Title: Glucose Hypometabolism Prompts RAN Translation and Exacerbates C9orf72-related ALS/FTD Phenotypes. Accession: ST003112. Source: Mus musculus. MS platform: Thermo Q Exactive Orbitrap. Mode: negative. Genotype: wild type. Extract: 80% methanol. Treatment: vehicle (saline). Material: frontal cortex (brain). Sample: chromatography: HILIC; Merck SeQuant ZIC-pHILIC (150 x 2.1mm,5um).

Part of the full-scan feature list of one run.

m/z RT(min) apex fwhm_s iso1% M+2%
162.023 6.56 2.2e5 16 7 -
146.908 6.56 1.8e5 23 - -
338.088 6.56 5.0e4 18 - -
340.924 6.56 4.5e4 36 - -
263.012 6.56 3.3e4 32 - -
352.104 6.56 3.0e4 36 - -
246.074 6.58 2.1e5 15 11 -
147.045 6.58 1.1e5 14 - -
213.017 6.58 5.7e4 15 - -
351.132 6.58 5.5e4 10 18 -
260.059 6.58 3.7e4 15 - -
115.040 6.61 3.4e5 77 7 -
148.906 6.61 7.6e4 15 - -
181.009 6.61 7.1e4 27 - -
338.037 6.61 6.3e4 15 - -
328.077 6.61 2.6e4 13 - -
204.064 6.61 2.2e4 18 - -
158.046 6.63 1.0e5 17 - -
159.030 6.63 5.6e4 19 - -
132.982 6.63 2.2e4 101 - -
223.020 6.65 1.0e5 37 - -
195.087 6.65 3.0e4 12 - -
356.098 6.67 5.4e4 18 - -
135.066 6.67 5.2e4 15 - -
128.942 6.67 3.6e4 12 - -
252.087 6.67 2.8e4 11 - -
149.056 6.69 5.9e4 13 - -
179.035 6.69 4.3e4 74 - -
128.030 6.69 3.6e4 52 - -
119.030 6.69 3.3e4 28 - -
164.079 6.69 2.8e4 13 - -
161.035 6.69 2.3e4 105 - -
232.046 6.69 2.2e4 110 - -
208.061 6.71 1.2e5 10 12 -
208.934 6.71 8.0e4 39 - -
326.147 6.71 3.2e4 9 - -
210.931 6.71 3.1e4 53 - -
197.045 6.71 2.7e4 14 - -
130.080 6.71 2.1e4 15 - -
368.168 6.73 2.5e5 9 15 -
131.057 6.73 1.8e5 6 - -
167.046 6.73 3.2e4 42 - -
222.077 6.73 3.0e4 11 - -
344.132 6.75 6.4e4 13 - -
191.078 6.75 4.5e4 11 - -
305.023 6.75 3.5e4 33 - -
125.900 6.75 3.3e4 11 - -
171.077 6.75 2.9e4 72 - -
158.118 6.77 2.6e5 13 10 -
202.108 6.77 1.3e5 13 - -
262.129 6.77 9.7e4 10 - -
130.082 6.77 7.7e4 7 - -
218.139 6.77 4.1e4 13 - -
187.061 6.77 4.1e4 20 - -
130.047 6.77 3.8e4 13 - -
373.195 6.77 2.3e4 9 - -
131.057 6.80 2.1e5 8 - -
235.953 6.80 5.3e4 29 - -
226.075 6.80 3.5e4 11 - -
304.103 6.80 3.2e4 10 - -
103.004 6.80 2.5e4 52 - -
203.090 6.82 2.9e5 11 5 -
334.184 6.82 2.8e5 9 14 -
212.090 6.82 1.2e5 13 - -
143.057 6.82 9.5e4 11 - -
200.002 6.82 5.2e4 13 - -
322.114 6.84 3.5e4 10 - -
393.131 6.86 9.9e4 9 - -
163.018 6.88 4.1e4 20 - -
143.046 6.88 3.8e4 21 - -
325.107 6.88 3.7e4 21 - -
191.029 6.88 3.7e4 12 - -
141.022 6.88 2.7e4 36 - -
154.947 6.88 2.6e4 45 - -
271.037 6.88 2.4e4 6 - -
363.050 6.90 1.0e5 11 - -
215.103 6.90 6.3e4 11 - -
362.999 6.90 5.0e4 10 - -
336.109 6.90 3.0e4 6 - -
381.060 6.92 1.8e5 10 16 -
194.905 6.92 1.6e5 49 - -
471.170 6.92 5.8e4 11 - -
195.905 6.92 3.2e4 35 - -
128.030 6.92 3.0e4 7 - -
141.011 6.92 2.7e4 32 - -
155.046 6.94 1.9e5 22 8 -
306.029 6.94 4.1e4 10 - -
457.114 6.94 3.4e4 7 - -
125.900 6.94 3.3e4 14 - -
134.008 6.94 2.6e4 11 - -
324.039 6.96 6.0e4 10 - -
431.079 6.98 1.2e5 20 17 -
176.092 6.98 9.7e4 11 - -
208.028 6.98 8.3e4 17 - -
372.970 6.98 6.4e4 65 - -
408.144 6.98 4.0e4 7 - -
640.141 6.98 2.3e4 10 - -
392.068 7.00 1.4e5 11 17 -
130.051 7.00 1.4e5 15 - -
215.993 7.00 5.1e4 31 - -
